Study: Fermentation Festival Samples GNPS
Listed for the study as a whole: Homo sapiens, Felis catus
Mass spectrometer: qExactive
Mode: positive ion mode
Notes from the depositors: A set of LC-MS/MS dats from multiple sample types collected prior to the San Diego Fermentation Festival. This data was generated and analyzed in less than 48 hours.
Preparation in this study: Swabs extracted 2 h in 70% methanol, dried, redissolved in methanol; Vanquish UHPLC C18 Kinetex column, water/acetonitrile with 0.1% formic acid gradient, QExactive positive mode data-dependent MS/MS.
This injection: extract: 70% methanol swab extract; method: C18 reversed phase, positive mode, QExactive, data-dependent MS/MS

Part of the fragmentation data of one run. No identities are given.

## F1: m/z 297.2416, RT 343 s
| Product m/z | RelativeIntensity |
| :-: | :-: |
| 107.086 | 173 |
| 109.101 | 789 |
| 119.086 | 98 |
| 121.101 | 248 |
| 123.117 | 362 |
| 125.096 | 157 |
| 127.112 | 150 |
| 135.117 | 252 |
| 137.132 | 116 |
| 149.132 | 109 |
| 153.127 | 103 |
| 155.143 | 107 |
| 169.122 | 999 |
| 279.231 | 319 |

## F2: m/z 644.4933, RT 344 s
| Product m/z | RelativeIntensity |
| :-: | :-: |
| 111.117 | 55 |
| 113.133 | 31 |
| 117.091 | 138 |
| 131.070 | 47 |
| 133.086 | 999 |
| 169.195 | 32 |
| 175.097 | 26 |
| 177.112 | 196 |
| 221.138 | 23 |
| 447.345 | 36 |

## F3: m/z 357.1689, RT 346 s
| Product m/z | RelativeIntensity |
| :-: | :-: |
| 105.034 | 544 |
| 105.070 | 22 |
| 119.049 | 830 |
| 149.060 | 35 |
| 163.075 | 816 |
| 177.091 | 999 |
| 191.107 | 26 |

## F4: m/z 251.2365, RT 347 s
| Product m/z | RelativeIntensity |
| :-: | :-: |
| 107.086 | 53 |
| 109.101 | 384 |
| 121.101 | 210 |
| 123.117 | 74 |
| 135.117 | 125 |
| 141.127 | 142 |
| 151.148 | 98 |
| 153.127 | 77 |
| 169.158 | 999 |
| 183.174 | 47 |
| 233.226 | 49 |
| 251.236 | 544 |

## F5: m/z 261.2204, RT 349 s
| Product m/z | RelativeIntensity |
| :-: | :-: |
| 107.086 | 145 |
| 121.101 | 281 |
| 131.085 | 145 |
| 135.117 | 181 |
| 145.101 | 124 |
| 147.117 | 94 |
| 149.023 | 100 |
| 149.096 | 114 |
| 149.132 | 131 |
| 159.117 | 121 |
| 161.132 | 117 |
| 173.132 | 118 |
| 243.210 | 488 |
| 261.221 | 999 |

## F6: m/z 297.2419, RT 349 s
| Product m/z | RelativeIntensity |
| :-: | :-: |
| 107.086 | 365 |
| 109.101 | 367 |
| 121.101 | 407 |
| 123.117 | 165 |
| 135.117 | 539 |
| 149.132 | 131 |
| 153.127 | 999 |
| 169.159 | 200 |
| 183.138 | 664 |
| 233.226 | 168 |
| 243.210 | 155 |
| 251.236 | 246 |
| 261.221 | 213 |
| 279.232 | 280 |

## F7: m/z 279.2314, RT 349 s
| Product m/z | RelativeIntensity |
| :-: | :-: |
| 107.086 | 474 |
| 109.101 | 435 |
| 111.080 | 118 |
| 121.101 | 480 |
| 123.117 | 222 |
| 131.086 | 145 |
| 135.117 | 615 |
| 137.132 | 123 |
| 149.096 | 126 |
| 149.132 | 164 |
| 153.127 | 999 |
| 233.226 | 121 |
| 261.221 | 226 |
| 279.231 | 237 |

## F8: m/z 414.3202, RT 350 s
| Product m/z | RelativeIntensity |
| :-: | :-: |
| 121.065 | 999 |
| 133.086 | 425 |
| 147.080 | 80 |
| 165.091 | 779 |
| 177.112 | 90 |
| 183.102 | 69 |
| 209.117 | 183 |
| 227.127 | 55 |
| 247.205 | 103 |
| 271.153 | 499 |
| 291.232 | 76 |

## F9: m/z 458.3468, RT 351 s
| Product m/z | RelativeIntensity |
| :-: | :-: |
| 121.065 | 999 |
| 133.086 | 801 |
| 135.080 | 41 |
| 147.080 | 166 |
| 149.096 | 60 |
| 163.111 | 41 |
| 165.091 | 654 |
| 177.112 | 90 |
| 209.117 | 249 |
| 227.128 | 51 |
| 247.205 | 311 |
| 271.154 | 53 |
| 291.231 | 277 |
| 315.179 | 260 |

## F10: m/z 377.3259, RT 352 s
| Product m/z | RelativeIntensity |
| :-: | :-: |
| 107.071 | 85 |
| 111.117 | 28 |
| 133.086 | 999 |
| 151.097 | 180 |
| 177.112 | 129 |
| 195.123 | 419 |
| 354.205 | 37 |

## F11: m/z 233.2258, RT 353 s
| Product m/z | RelativeIntensity |
| :-: | :-: |
| 107.086 | 225 |
| 109.101 | 191 |
| 121.101 | 999 |
| 123.117 | 73 |
| 135.117 | 955 |
| 137.132 | 96 |
| 149.132 | 302 |
| 151.148 | 146 |
| 163.147 | 77 |
| 165.164 | 58 |
| 177.163 | 52 |
| 191.178 | 62 |
| 233.226 | 751 |

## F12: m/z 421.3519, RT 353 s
| Product m/z | RelativeIntensity |
| :-: | :-: |
| 111.117 | 66 |
| 117.091 | 28 |
| 125.133 | 38 |
| 133.086 | 999 |
| 151.096 | 59 |
| 177.112 | 115 |
| 180.989 | 119 |
| 195.123 | 47 |
| 239.149 | 91 |

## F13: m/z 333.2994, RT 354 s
| Product m/z | RelativeIntensity |
| :-: | :-: |
| 105.965 | 23 |
| 107.070 | 141 |
| 111.118 | 28 |
| 113.133 | 38 |
| 133.086 | 537 |
| 151.096 | 999 |

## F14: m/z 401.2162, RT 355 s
| Product m/z | RelativeIntensity |
| :-: | :-: |
| 123.008 | 117 |
| 141.018 | 497 |
| 151.002 | 143 |
| 159.029 | 43 |
| 169.013 | 999 |
| 178.997 | 41 |
| 187.024 | 638 |
| 197.008 | 359 |
| 197.044 | 22 |
| 197.081 | 63 |
| 215.018 | 76 |
| 225.076 | 78 |
| 233.029 | 21 |
| 243.086 | 32 |

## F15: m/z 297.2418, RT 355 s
| Product m/z | RelativeIntensity |
| :-: | :-: |
| 107.086 | 677 |
| 109.101 | 562 |
| 121.101 | 999 |
| 123.117 | 308 |
| 135.117 | 939 |
| 137.132 | 247 |
| 149.132 | 376 |
| 167.143 | 320 |
| 169.122 | 626 |
| 183.138 | 244 |
| 233.226 | 626 |
| 243.210 | 307 |
| 251.236 | 204 |
| 261.221 | 256 |

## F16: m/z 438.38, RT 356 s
| Product m/z | RelativeIntensity |
| :-: | :-: |
| 111.117 | 43 |
| 113.133 | 29 |
| 117.091 | 24 |
| 125.132 | 24 |
| 127.148 | 22 |
| 133.086 | 999 |
| 151.096 | 72 |
| 177.112 | 141 |
| 195.122 | 64 |
| 239.149 | 266 |
| 421.353 | 28 |

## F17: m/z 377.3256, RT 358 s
| Product m/z | RelativeIntensity |
| :-: | :-: |
| 107.070 | 111 |
| 111.117 | 59 |
| 113.132 | 39 |
| 133.086 | 999 |
| 151.096 | 195 |
| 177.112 | 127 |
| 195.123 | 438 |

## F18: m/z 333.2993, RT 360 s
| Product m/z | RelativeIntensity |
| :-: | :-: |
| 107.071 | 199 |
| 111.117 | 41 |
| 133.086 | 802 |
| 151.096 | 999 |

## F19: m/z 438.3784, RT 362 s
| Product m/z | RelativeIntensity |
| :-: | :-: |
| 111.117 | 42 |
| 113.133 | 27 |
| 127.148 | 22 |
| 133.086 | 999 |
| 151.096 | 66 |
| 177.112 | 153 |
| 195.123 | 72 |
| 239.149 | 240 |

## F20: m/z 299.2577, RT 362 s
| Product m/z | RelativeIntensity |
| :-: | :-: |
| 107.086 | 299 |
| 109.101 | 479 |
| 111.117 | 273 |
| 119.086 | 160 |
| 121.101 | 195 |
| 123.117 | 578 |
| 133.101 | 241 |
| 141.127 | 999 |
| 147.117 | 177 |
| 161.132 | 175 |
| 163.148 | 118 |
| 175.148 | 124 |
| 245.226 | 253 |
| 253.252 | 181 |

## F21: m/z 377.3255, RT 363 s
| Product m/z | RelativeIntensity |
| :-: | :-: |
| 107.071 | 101 |
| 111.117 | 49 |
| 133.086 | 999 |
| 151.096 | 169 |
| 177.112 | 92 |
| 195.122 | 413 |

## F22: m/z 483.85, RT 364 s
| Product m/z | RelativeIntensity |
| :-: | :-: |
| 102.068 | 58 |
| 111.117 | 36 |
| 117.091 | 39 |
| 124.081 | 25 |
| 131.070 | 24 |
| 133.086 | 999 |
| 134.089 | 271 |
| 149.023 | 104 |
| 177.112 | 204 |
| 178.115 | 74 |
| 195.123 | 40 |
| 239.149 | 23 |
| 283.175 | 56 |
| 284.179 | 53 |

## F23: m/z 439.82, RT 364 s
| Product m/z | RelativeIntensity |
| :-: | :-: |
| 102.068 | 64 |
| 111.117 | 20 |
| 117.091 | 38 |
| 124.081 | 43 |
| 133.086 | 999 |
| 134.089 | 250 |
| 151.096 | 53 |
| 177.112 | 147 |
| 178.115 | 47 |
| 195.123 | 39 |
| 196.126 | 25 |
| 239.149 | 109 |
| 240.152 | 95 |

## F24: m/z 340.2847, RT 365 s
| Product m/z | RelativeIntensity |
| :-: | :-: |
| 109.101 | 91 |
| 111.117 | 75 |
| 123.117 | 66 |
| 133.101 | 68 |
| 142.159 | 144 |
| 147.117 | 61 |
| 161.132 | 65 |
| 172.133 | 58 |
| 245.226 | 109 |
| 263.237 | 183 |
| 280.263 | 281 |
| 298.274 | 742 |
| 322.273 | 102 |
| 340.284 | 999 |

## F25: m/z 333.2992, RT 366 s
| Product m/z | RelativeIntensity |
| :-: | :-: |
| 107.070 | 134 |
| 113.132 | 23 |
| 133.086 | 707 |
| 151.096 | 999 |

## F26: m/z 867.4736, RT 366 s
| Product m/z | RelativeIntensity |
| :-: | :-: |
| 179.068 | 41 |
| 259.034 | 84 |
| 315.096 | 175 |
| 333.107 | 50 |
| 343.164 | 51 |
| 371.159 | 63 |
| 389.169 | 255 |
| 445.232 | 999 |

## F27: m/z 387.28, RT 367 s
| Product m/z | RelativeIntensity |
| :-: | :-: |
| 102.068 | 308 |
| 111.073 | 22 |
| 124.081 | 85 |
| 133.086 | 999 |
| 146.093 | 56 |
| 177.112 | 135 |

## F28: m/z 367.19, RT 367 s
| Product m/z | RelativeIntensity |
| :-: | :-: |
| 134.984 | 40 |
| 152.995 | 184 |
| 162.979 | 194 |
| 180.989 | 999 |
| 199.000 | 38 |
| 237.052 | 22 |

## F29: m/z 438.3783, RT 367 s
| Product m/z | RelativeIntensity |
| :-: | :-: |
| 111.117 | 33 |
| 113.133 | 22 |
| 117.091 | 21 |
| 127.148 | 23 |
| 133.086 | 999 |
| 151.096 | 71 |
| 177.112 | 126 |
| 195.122 | 70 |
| 239.148 | 189 |

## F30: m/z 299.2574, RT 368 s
| Product m/z | RelativeIntensity |
| :-: | :-: |
| 107.086 | 386 |
| 109.101 | 946 |
| 111.117 | 616 |
| 119.086 | 478 |
| 121.101 | 492 |
| 123.117 | 539 |
| 133.101 | 684 |
| 135.117 | 412 |
| 147.117 | 530 |
| 149.132 | 366 |
| 161.132 | 571 |
| 175.148 | 399 |
| 245.226 | 999 |
| 263.236 | 447 |

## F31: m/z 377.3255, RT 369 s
| Product m/z | RelativeIntensity |
| :-: | :-: |
| 107.070 | 108 |
| 133.086 | 999 |
| 151.096 | 150 |
| 177.112 | 100 |
| 195.122 | 299 |

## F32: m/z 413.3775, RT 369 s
| Product m/z | RelativeIntensity |
| :-: | :-: |
| 105.070 | 177 |
| 109.101 | 197 |
| 133.101 | 201 |
| 145.101 | 159 |
| 147.117 | 197 |
| 159.117 | 533 |
| 161.132 | 231 |
| 173.132 | 269 |
| 187.148 | 160 |
| 201.163 | 206 |
| 213.163 | 256 |
| 255.210 | 244 |
| 395.367 | 999 |
| 413.378 | 292 |

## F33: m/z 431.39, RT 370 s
| Product m/z | RelativeIntensity |
| :-: | :-: |
| 105.070 | 174 |
| 109.101 | 179 |
| 133.101 | 222 |
| 135.117 | 166 |
| 147.117 | 188 |
| 159.117 | 482 |
| 161.132 | 196 |
| 173.132 | 201 |
| 187.148 | 178 |
| 201.163 | 198 |
| 213.163 | 244 |
| 255.210 | 166 |
| 395.367 | 704 |
| 413.377 | 999 |

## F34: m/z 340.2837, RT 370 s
| Product m/z | RelativeIntensity |
| :-: | :-: |
| 109.101 | 57 |
| 133.101 | 43 |
| 137.096 | 29 |
| 142.159 | 100 |
| 147.116 | 34 |
| 154.122 | 32 |
| 161.132 | 32 |
| 172.133 | 41 |
| 245.226 | 76 |
| 263.236 | 99 |
| 280.263 | 338 |
| 298.273 | 999 |
| 322.273 | 67 |
| 340.284 | 378 |

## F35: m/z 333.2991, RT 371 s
| Product m/z | RelativeIntensity |
| :-: | :-: |
| 107.071 | 164 |
| 133.086 | 570 |
| 149.059 | 30 |
| 151.096 | 999 |

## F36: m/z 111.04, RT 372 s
| Product m/z | RelativeIntensity |
| :-: | :-: |
| 102.956 | 999 |

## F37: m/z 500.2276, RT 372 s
| Product m/z | RelativeIntensity |
| :-: | :-: |
| 149.023 | 999 |
| 167.034 | 27 |
| 199.075 | 112 |
| 217.085 | 95 |
| 231.101 | 98 |
| 235.096 | 68 |
| 297.039 | 48 |
| 317.174 | 21 |
| 383.112 | 63 |
| 397.127 | 25 |
| 401.123 | 36 |
| 415.138 | 212 |
| 483.200 | 198 |

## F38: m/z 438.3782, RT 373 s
| Product m/z | RelativeIntensity |
| :-: | :-: |
| 111.117 | 29 |
| 113.133 | 22 |
| 117.091 | 22 |
| 133.086 | 999 |
| 151.096 | 75 |
| 177.112 | 153 |
| 195.122 | 67 |
| 239.148 | 200 |

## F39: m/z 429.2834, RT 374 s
| Product m/z | RelativeIntensity |
| :-: | :-: |
| 107.086 | 21 |
| 125.060 | 94 |
| 151.075 | 41 |
| 179.070 | 752 |
| 197.081 | 100 |
| 207.065 | 999 |
| 207.137 | 21 |
| 225.075 | 198 |
| 235.132 | 27 |
| 281.138 | 33 |

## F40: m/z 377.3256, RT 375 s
| Product m/z | RelativeIntensity |
| :-: | :-: |
| 107.071 | 141 |
| 113.133 | 22 |
| 123.125 | 21 |
| 133.086 | 999 |
| 151.096 | 155 |
| 177.112 | 105 |
| 195.123 | 323 |
| 213.107 | 23 |

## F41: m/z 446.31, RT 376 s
| Product m/z | RelativeIntensity |
| :-: | :-: |
| 101.024 | 22 |
| 125.060 | 47 |
| 151.075 | 24 |
| 179.070 | 367 |
| 197.081 | 50 |
| 207.065 | 999 |
| 225.075 | 250 |
| 235.133 | 25 |
| 281.138 | 116 |

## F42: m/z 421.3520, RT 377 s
| Product m/z | RelativeIntensity |
| :-: | :-: |
| 133.086 | 999 |
| 151.096 | 71 |
| 177.112 | 107 |
| 195.123 | 61 |
| 239.148 | 106 |

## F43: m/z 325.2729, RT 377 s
| Product m/z | RelativeIntensity |
| :-: | :-: |
| 107.086 | 191 |
| 109.101 | 999 |
| 119.085 | 103 |
| 121.101 | 359 |
| 123.117 | 634 |
| 133.101 | 166 |
| 135.117 | 285 |
| 137.132 | 281 |
| 141.127 | 126 |
| 147.116 | 124 |
| 149.133 | 156 |
| 289.251 | 146 |
| 307.263 | 440 |
| 325.272 | 637 |

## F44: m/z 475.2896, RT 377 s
| Product m/z | RelativeIntensity |
| :-: | :-: |
| 123.008 | 135 |
| 141.018 | 577 |
| 159.029 | 559 |
| 169.013 | 770 |
| 187.023 | 999 |
| 197.008 | 32 |
| 197.081 | 33 |
| 215.018 | 220 |
| 225.075 | 66 |
| 243.086 | 51 |

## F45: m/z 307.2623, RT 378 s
| Product m/z | RelativeIntensity |
| :-: | :-: |
| 107.086 | 352 |
| 109.101 | 999 |
| 113.096 | 710 |
| 121.101 | 594 |
| 123.117 | 603 |
| 133.101 | 258 |
| 135.117 | 493 |
| 137.132 | 206 |
| 149.132 | 208 |
| 153.127 | 247 |
| 161.132 | 259 |
| 219.174 | 291 |
| 289.252 | 346 |
| 307.262 | 647 |

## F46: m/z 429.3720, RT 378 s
| Product m/z | RelativeIntensity |
| :-: | :-: |
| 107.086 | 349 |
| 109.101 | 467 |
| 121.101 | 323 |
| 133.101 | 317 |
| 135.117 | 364 |
| 145.101 | 361 |
| 147.117 | 458 |
| 157.101 | 474 |
| 159.117 | 400 |
| 161.132 | 308 |
| 253.195 | 471 |
| 383.367 | 424 |
| 393.351 | 999 |
| 411.363 | 605 |

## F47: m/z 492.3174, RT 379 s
| Product m/z | RelativeIntensity |
| :-: | :-: |
| 109.101 | 39 |
| 123.008 | 72 |
| 141.018 | 302 |
| 149.059 | 82 |
| 159.029 | 375 |
| 169.013 | 618 |
| 187.023 | 999 |
| 197.008 | 40 |
| 215.018 | 392 |
| 225.075 | 88 |
| 243.087 | 152 |
| 271.081 | 77 |
| 363.170 | 40 |
| 451.318 | 41 |

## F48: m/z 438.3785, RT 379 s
| Product m/z | RelativeIntensity |
| :-: | :-: |
| 107.070 | 21 |
| 111.117 | 23 |
| 127.148 | 21 |
| 133.086 | 999 |
| 151.096 | 79 |
| 177.112 | 145 |
| 180.990 | 28 |
| 195.123 | 62 |
| 239.148 | 195 |

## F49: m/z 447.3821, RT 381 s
| Product m/z | RelativeIntensity |
| :-: | :-: |
| 105.070 | 182 |
| 109.101 | 363 |
| 121.101 | 252 |
| 133.101 | 210 |
| 135.117 | 215 |
| 147.117 | 268 |
| 157.101 | 256 |
| 159.117 | 197 |
| 161.132 | 186 |
| 175.112 | 184 |
| 253.194 | 197 |
| 393.351 | 476 |
| 411.363 | 999 |
| 429.374 | 887 |

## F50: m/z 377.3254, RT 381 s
| Product m/z | RelativeIntensity |
| :-: | :-: |
| 107.071 | 168 |
| 133.086 | 999 |
| 151.097 | 189 |
| 157.101 | 78 |
| 159.117 | 102 |
| 171.116 | 20 |
| 177.112 | 112 |
| 195.123 | 327 |
| 377.320 | 192 |

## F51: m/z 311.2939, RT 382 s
| Product m/z | RelativeIntensity |
| :-: | :-: |
| 107.086 | 999 |
| 109.101 | 442 |
| 111.081 | 200 |
| 111.117 | 241 |
| 121.101 | 515 |
| 123.117 | 238 |
| 125.096 | 291 |
| 135.117 | 559 |
| 139.112 | 272 |
| 149.132 | 444 |
| 153.091 | 216 |
| 163.148 | 288 |
| 181.086 | 387 |
| 275.273 | 214 |

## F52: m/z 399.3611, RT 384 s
| Product m/z | RelativeIntensity |
| :-: | :-: |
| 105.070 | 297 |
| 107.086 | 247 |
| 109.101 | 457 |
| 115.087 | 363 |
| 133.101 | 316 |
| 135.116 | 238 |
| 145.101 | 324 |
| 147.116 | 421 |
| 159.117 | 555 |
| 161.132 | 288 |
| 173.133 | 283 |
| 213.164 | 265 |
| 381.352 | 999 |
| 399.360 | 249 |

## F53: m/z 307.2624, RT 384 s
| Product m/z | RelativeIntensity |
| :-: | :-: |
| 107.086 | 472 |
| 109.102 | 901 |
| 121.101 | 585 |
| 123.117 | 405 |
| 135.117 | 518 |
| 151.112 | 388 |
| 167.106 | 359 |
| 177.163 | 391 |
| 201.164 | 542 |
| 219.174 | 735 |
| 237.185 | 358 |
| 271.241 | 458 |
| 289.252 | 999 |
| 307.262 | 889 |

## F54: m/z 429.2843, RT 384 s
| Product m/z | RelativeIntensity |
| :-: | :-: |
| 107.086 | 49 |
| 109.029 | 27 |
| 125.060 | 28 |
| 125.096 | 206 |
| 127.039 | 26 |
| 135.080 | 42 |
| 151.075 | 262 |
| 153.091 | 33 |
| 179.070 | 514 |
| 197.081 | 446 |
| 207.065 | 153 |
| 207.138 | 32 |
| 225.075 | 999 |
| 253.143 | 48 |

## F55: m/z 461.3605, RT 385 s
| Product m/z | RelativeIntensity |
| :-: | :-: |
| 107.086 | 60 |
| 109.065 | 62 |
| 109.101 | 79 |
| 121.101 | 45 |
| 125.096 | 33 |
| 135.117 | 70 |
| 153.091 | 999 |
| 163.148 | 32 |
| 179.107 | 83 |
| 275.273 | 51 |
| 397.347 | 34 |
| 415.357 | 154 |
| 425.343 | 49 |
| 443.352 | 217 |

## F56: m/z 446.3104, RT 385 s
| Product m/z | RelativeIntensity |
| :-: | :-: |
| 107.086 | 20 |
| 125.096 | 86 |
| 135.080 | 21 |
| 151.075 | 105 |
| 153.090 | 27 |
| 179.070 | 275 |
| 197.081 | 252 |
| 207.065 | 94 |
| 207.138 | 23 |
| 225.075 | 999 |
| 243.086 | 56 |
| 253.143 | 62 |
| 281.137 | 25 |

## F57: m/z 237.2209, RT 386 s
| Product m/z | RelativeIntensity |
| :-: | :-: |
| 107.086 | 642 |
| 109.101 | 421 |
| 111.081 | 142 |
| 111.117 | 151 |
| 121.101 | 636 |
| 123.117 | 339 |
| 125.096 | 82 |
| 135.117 | 707 |
| 137.132 | 238 |
| 149.132 | 499 |
| 163.148 | 367 |
| 177.164 | 114 |
| 219.210 | 999 |
| 237.221 | 907 |

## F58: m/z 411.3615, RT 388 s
| Product m/z | RelativeIntensity |
| :-: | :-: |
| 109.103 | 65 |
| 133.103 | 61 |
| 145.101 | 63 |
| 157.101 | 185 |
| 159.116 | 110 |
| 175.111 | 63 |
| 197.132 | 67 |
| 199.148 | 74 |
| 211.148 | 91 |
| 229.158 | 60 |
| 239.179 | 61 |
| 253.194 | 103 |
| 393.351 | 479 |
| 411.361 | 999 |

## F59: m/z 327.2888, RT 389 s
| Product m/z | RelativeIntensity |
| :-: | :-: |
| 107.086 | 207 |
| 109.101 | 999 |
| 111.117 | 679 |
| 113.096 | 166 |
| 121.101 | 319 |
| 123.117 | 563 |
| 133.101 | 190 |
| 135.117 | 332 |
| 137.132 | 251 |
| 149.132 | 259 |
| 175.148 | 173 |
| 263.273 | 173 |
| 273.257 | 170 |
| 291.267 | 268 |

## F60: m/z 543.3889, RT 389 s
| Product m/z | RelativeIntensity |
| :-: | :-: |
| 107.086 | 135 |
| 109.101 | 165 |
| 123.117 | 79 |
| 125.096 | 443 |
| 133.101 | 76 |
| 161.132 | 73 |
| 171.101 | 144 |
| 189.112 | 458 |
| 227.127 | 999 |
| 245.138 | 333 |
| 245.226 | 115 |
| 263.237 | 101 |
| 337.273 | 116 |
| 507.367 | 99 |

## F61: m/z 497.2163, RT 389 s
| Product m/z | RelativeIntensity |
| :-: | :-: |
| 133.086 | 56 |
| 149.023 | 999 |
| 167.034 | 21 |
| 213.091 | 65 |
| 231.101 | 183 |
| 297.039 | 43 |

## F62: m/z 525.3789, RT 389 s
| Product m/z | RelativeIntensity |
| :-: | :-: |
| 107.086 | 288 |
| 109.101 | 332 |
| 121.101 | 121 |
| 123.117 | 145 |
| 125.096 | 861 |
| 133.101 | 129 |
| 147.117 | 124 |
| 161.132 | 120 |
| 171.101 | 182 |
| 189.112 | 678 |
| 227.127 | 999 |
| 245.138 | 277 |
| 245.225 | 114 |
| 337.275 | 165 |

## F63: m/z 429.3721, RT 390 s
| Product m/z | RelativeIntensity |
| :-: | :-: |
| 109.101 | 186 |
| 133.101 | 120 |
| 145.101 | 123 |
| 147.117 | 129 |
| 157.101 | 262 |
| 159.117 | 207 |
| 175.112 | 180 |
| 211.148 | 134 |
| 225.075 | 178 |
| 229.159 | 117 |
| 253.195 | 169 |
| 393.351 | 612 |
| 411.362 | 652 |
| 429.373 | 999 |

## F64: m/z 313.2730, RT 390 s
| Product m/z | RelativeIntensity |
| :-: | :-: |
| 103.076 | 62 |
| 107.086 | 21 |
| 109.101 | 290 |
| 111.117 | 37 |
| 117.091 | 26 |
| 121.101 | 20 |
| 123.117 | 138 |
| 135.117 | 25 |
| 137.132 | 67 |
| 151.148 | 24 |
| 169.122 | 33 |
| 239.236 | 55 |
| 257.247 | 156 |
| 313.273 | 999 |

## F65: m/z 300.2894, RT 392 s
| Product m/z | RelativeIntensity |
| :-: | :-: |
| 100.076 | 499 |
| 107.086 | 342 |
| 109.101 | 481 |
| 111.081 | 514 |
| 111.117 | 999 |
| 114.092 | 476 |
| 121.101 | 678 |
| 125.096 | 408 |
| 128.107 | 384 |
| 135.117 | 803 |
| 149.132 | 419 |
| 247.242 | 365 |
| 282.279 | 465 |
| 300.289 | 549 |

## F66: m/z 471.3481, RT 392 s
| Product m/z | RelativeIntensity |
| :-: | :-: |
| 109.101 | 103 |
| 121.101 | 113 |
| 133.101 | 134 |
| 135.117 | 151 |
| 147.117 | 341 |
| 161.132 | 879 |
| 189.164 | 115 |
| 191.179 | 702 |
| 203.179 | 202 |
| 351.304 | 145 |
| 369.314 | 414 |
| 411.325 | 999 |
| 435.324 | 171 |
| 453.335 | 147 |

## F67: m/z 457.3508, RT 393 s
| Product m/z | RelativeIntensity |
| :-: | :-: |
| 121.101 | 44 |
| 135.117 | 43 |
| 149.132 | 43 |
| 161.132 | 51 |
| 175.148 | 73 |
| 187.148 | 52 |
| 193.158 | 82 |
| 207.065 | 42 |
| 215.018 | 39 |
| 215.143 | 50 |
| 403.335 | 106 |
| 421.346 | 999 |
| 439.356 | 215 |
| 457.351 | 798 |

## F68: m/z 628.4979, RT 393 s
| Product m/z | RelativeIntensity |
| :-: | :-: |
| 111.117 | 52 |
| 117.091 | 118 |
| 131.070 | 35 |
| 133.086 | 999 |
| 177.112 | 202 |
| 447.347 | 29 |

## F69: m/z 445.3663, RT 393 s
| Product m/z | RelativeIntensity |
| :-: | :-: |
| 107.086 | 169 |
| 109.101 | 310 |
| 121.101 | 156 |
| 123.117 | 235 |
| 133.101 | 150 |
| 135.117 | 152 |
| 159.117 | 163 |
| 191.106 | 197 |
| 201.164 | 254 |
| 381.353 | 213 |
| 391.334 | 182 |
| 409.346 | 620 |
| 427.358 | 630 |
| 445.368 | 999 |

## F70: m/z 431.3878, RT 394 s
| Product m/z | RelativeIntensity |
| :-: | :-: |
| 107.086 | 393 |
| 109.101 | 429 |
| 121.101 | 354 |
| 133.101 | 386 |
| 135.117 | 348 |
| 145.101 | 409 |
| 147.117 | 689 |
| 159.117 | 518 |
| 161.132 | 465 |
| 241.195 | 400 |
| 247.242 | 311 |
| 255.210 | 493 |
| 395.368 | 999 |
| 413.381 | 382 |

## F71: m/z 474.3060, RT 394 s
| Product m/z | RelativeIntensity |
| :-: | :-: |
| 143.107 | 27 |
| 151.002 | 105 |
| 169.013 | 73 |
| 178.997 | 76 |
| 197.008 | 999 |
| 215.018 | 235 |
| 253.070 | 155 |
| 271.081 | 44 |

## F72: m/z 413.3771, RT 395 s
| Product m/z | RelativeIntensity |
| :-: | :-: |
| 105.070 | 386 |
| 109.101 | 397 |
| 123.117 | 254 |
| 133.101 | 530 |
| 145.101 | 356 |
| 147.117 | 328 |
| 159.117 | 999 |
| 161.132 | 269 |
| 173.132 | 350 |
| 187.148 | 231 |
| 201.164 | 259 |
| 213.164 | 347 |
| 395.367 | 944 |
| 413.377 | 252 |

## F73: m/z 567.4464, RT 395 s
| Product m/z | RelativeIntensity |
| :-: | :-: |
| 109.101 | 37 |
| 111.081 | 33 |
| 111.117 | 37 |
| 115.075 | 38 |
| 117.091 | 94 |
| 121.101 | 22 |
| 133.086 | 999 |
| 139.075 | 28 |
| 157.086 | 26 |
| 175.096 | 61 |
| 177.112 | 154 |
| 213.112 | 85 |
| 447.348 | 29 |
| 469.353 | 65 |

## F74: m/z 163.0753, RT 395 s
| Product m/z | RelativeIntensity |
| :-: | :-: |
| 105.034 | 999 |
| 107.086 | 36 |
| 116.966 | 70 |
| 117.070 | 22 |
| 121.065 | 21 |
| 121.101 | 26 |
| 139.982 | 332 |
| 145.065 | 42 |
| 163.075 | 447 |

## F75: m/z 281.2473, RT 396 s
| Product m/z | RelativeIntensity |
| :-: | :-: |
| 105.070 | 445 |
| 107.086 | 461 |
| 109.101 | 999 |
| 111.117 | 388 |
| 119.086 | 783 |
| 121.101 | 538 |
| 123.117 | 568 |
| 133.101 | 843 |
| 135.117 | 302 |
| 137.096 | 283 |
| 147.117 | 625 |
| 161.132 | 408 |
| 175.148 | 293 |
| 245.226 | 454 |

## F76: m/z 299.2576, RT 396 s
| Product m/z | RelativeIntensity |
| :-: | :-: |
| 105.070 | 310 |
| 107.086 | 400 |
| 109.101 | 999 |
| 111.117 | 425 |
| 119.086 | 695 |
| 121.101 | 433 |
| 123.117 | 527 |
| 133.101 | 859 |
| 135.117 | 321 |
| 137.096 | 359 |
| 147.116 | 579 |
| 151.112 | 333 |
| 161.132 | 445 |
| 245.226 | 499 |

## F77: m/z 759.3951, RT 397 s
| Product m/z | RelativeIntensity |
| :-: | :-: |
| 127.148 | 55 |
| 163.072 | 107 |
| 177.088 | 999 |
| 207.099 | 520 |
| 253.140 | 75 |
| 259.063 | 50 |
| 283.149 | 33 |
| 329.193 | 39 |
| 383.188 | 289 |
| 405.261 | 39 |
| 413.198 | 33 |
| 421.128 | 147 |
| 465.156 | 34 |
| 481.313 | 32 |

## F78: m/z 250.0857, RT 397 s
| Product m/z | RelativeIntensity |
| :-: | :-: |
| 105.034 | 220 |
| 177.070 | 21 |
| 204.080 | 189 |
| 222.091 | 43 |
| 232.075 | 999 |
| 250.086 | 210 |

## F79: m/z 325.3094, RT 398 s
| Product m/z | RelativeIntensity |
| :-: | :-: |
| 107.086 | 421 |
| 109.101 | 591 |
| 111.080 | 283 |
| 111.117 | 349 |
| 121.101 | 711 |
| 123.117 | 270 |
| 125.096 | 295 |
| 129.070 | 251 |
| 135.117 | 999 |
| 139.111 | 318 |
| 149.132 | 625 |
| 163.147 | 444 |
| 177.164 | 297 |
| 289.286 | 291 |

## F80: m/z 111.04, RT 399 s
| Product m/z | RelativeIntensity |
| :-: | :-: |
| 111.044 | 437 |
| 111.056 | 94 |
| 111.081 | 999 |
| 111.092 | 561 |

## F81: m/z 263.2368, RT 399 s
| Product m/z | RelativeIntensity |
| :-: | :-: |
| 107.086 | 210 |
| 109.101 | 543 |
| 119.086 | 240 |
| 121.101 | 340 |
| 123.117 | 282 |
| 133.101 | 346 |
| 135.117 | 217 |
| 147.117 | 323 |
| 149.133 | 314 |
| 161.132 | 298 |
| 163.148 | 226 |
| 175.148 | 234 |
| 245.226 | 999 |
| 263.237 | 869 |

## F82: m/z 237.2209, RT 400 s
| Product m/z | RelativeIntensity |
| :-: | :-: |
| 107.086 | 289 |
| 109.101 | 400 |
| 111.081 | 121 |
| 111.117 | 147 |
| 121.101 | 550 |
| 123.117 | 298 |
| 125.096 | 77 |
| 135.117 | 699 |
| 137.132 | 185 |
| 149.132 | 489 |
| 163.148 | 324 |
| 177.164 | 125 |
| 219.210 | 999 |
| 237.221 | 775 |

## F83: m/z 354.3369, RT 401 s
| Product m/z | RelativeIntensity |
| :-: | :-: |
| 107.086 | 307 |
| 109.101 | 999 |
| 111.117 | 978 |
| 121.101 | 466 |
| 123.117 | 723 |
| 133.101 | 329 |
| 135.117 | 550 |
| 137.132 | 340 |
| 147.117 | 394 |
| 149.132 | 307 |
| 161.132 | 371 |
| 175.148 | 370 |
| 301.288 | 474 |
| 319.298 | 742 |

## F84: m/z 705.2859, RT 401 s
| Product m/z | RelativeIntensity |
| :-: | :-: |
| 115.076 | 7 |
| 125.096 | 23 |
| 183.100 | 19 |
| 189.112 | 20 |
| 211.094 | 19 |
| 213.111 | 15 |
| 227.127 | 37 |
| 319.224 | 137 |
| 409.219 | 121 |
| 517.351 | 183 |
| 519.326 | 6 |
| 533.343 | 7 |
| 545.342 | 117 |
| 705.285 | 999 |

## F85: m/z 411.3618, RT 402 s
| Product m/z | RelativeIntensity |
| :-: | :-: |
| 107.086 | 264 |
| 109.101 | 359 |
| 121.101 | 283 |
| 123.117 | 231 |
| 133.101 | 235 |
| 145.101 | 348 |
| 147.117 | 295 |
| 157.101 | 463 |
| 159.117 | 478 |
| 173.132 | 241 |
| 175.112 | 467 |
| 253.194 | 271 |
| 393.351 | 999 |
| 411.364 | 853 |

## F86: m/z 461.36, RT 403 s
| Product m/z | RelativeIntensity |
| :-: | :-: |
| 107.086 | 295 |
| 109.101 | 497 |
| 111.117 | 301 |
| 121.101 | 286 |
| 123.117 | 351 |
| 133.101 | 408 |
| 135.117 | 344 |
| 145.101 | 367 |
| 149.132 | 337 |
| 161.132 | 310 |
| 285.184 | 286 |
| 397.346 | 542 |
| 425.343 | 602 |
| 443.352 | 999 |

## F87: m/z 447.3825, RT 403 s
| Product m/z | RelativeIntensity |
| :-: | :-: |
| 109.101 | 253 |
| 111.117 | 148 |
| 121.101 | 166 |
| 135.117 | 213 |
| 145.101 | 206 |
| 147.117 | 222 |
| 149.132 | 159 |
| 157.101 | 277 |
| 159.117 | 351 |
| 161.132 | 150 |
| 173.132 | 190 |
| 253.195 | 197 |
| 393.351 | 999 |
| 411.362 | 524 |

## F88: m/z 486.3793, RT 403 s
| Product m/z | RelativeIntensity |
| :-: | :-: |
| 110.097 | 65 |
| 111.081 | 204 |
| 128.107 | 192 |
| 138.091 | 164 |
| 139.075 | 678 |
| 140.070 | 91 |
| 156.102 | 999 |
| 157.086 | 94 |
| 158.081 | 108 |
| 174.112 | 291 |
| 213.111 | 76 |
| 230.138 | 97 |
| 313.273 | 300 |
| 468.368 | 168 |

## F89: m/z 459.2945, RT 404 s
| Product m/z | RelativeIntensity |
| :-: | :-: |
| 127.039 | 239 |
| 153.018 | 96 |
| 171.029 | 126 |
| 199.024 | 999 |
| 217.034 | 190 |

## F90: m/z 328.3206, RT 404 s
| Product m/z | RelativeIntensity |
| :-: | :-: |
| 109.102 | 205 |
| 111.117 | 45 |
| 123.117 | 84 |
| 137.132 | 25 |
| 310.310 | 385 |
| 311.294 | 999 |
| 328.319 | 189 |

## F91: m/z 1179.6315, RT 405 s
| Product m/z | RelativeIntensity |
| :-: | :-: |
| 179.068 | 48 |
| 259.034 | 141 |
| 315.096 | 476 |
| 425.170 | 21 |
| 443.180 | 54 |
| 471.175 | 123 |
| 499.242 | 306 |
| 501.258 | 49 |
| 527.237 | 286 |
| 545.248 | 193 |
| 601.310 | 999 |
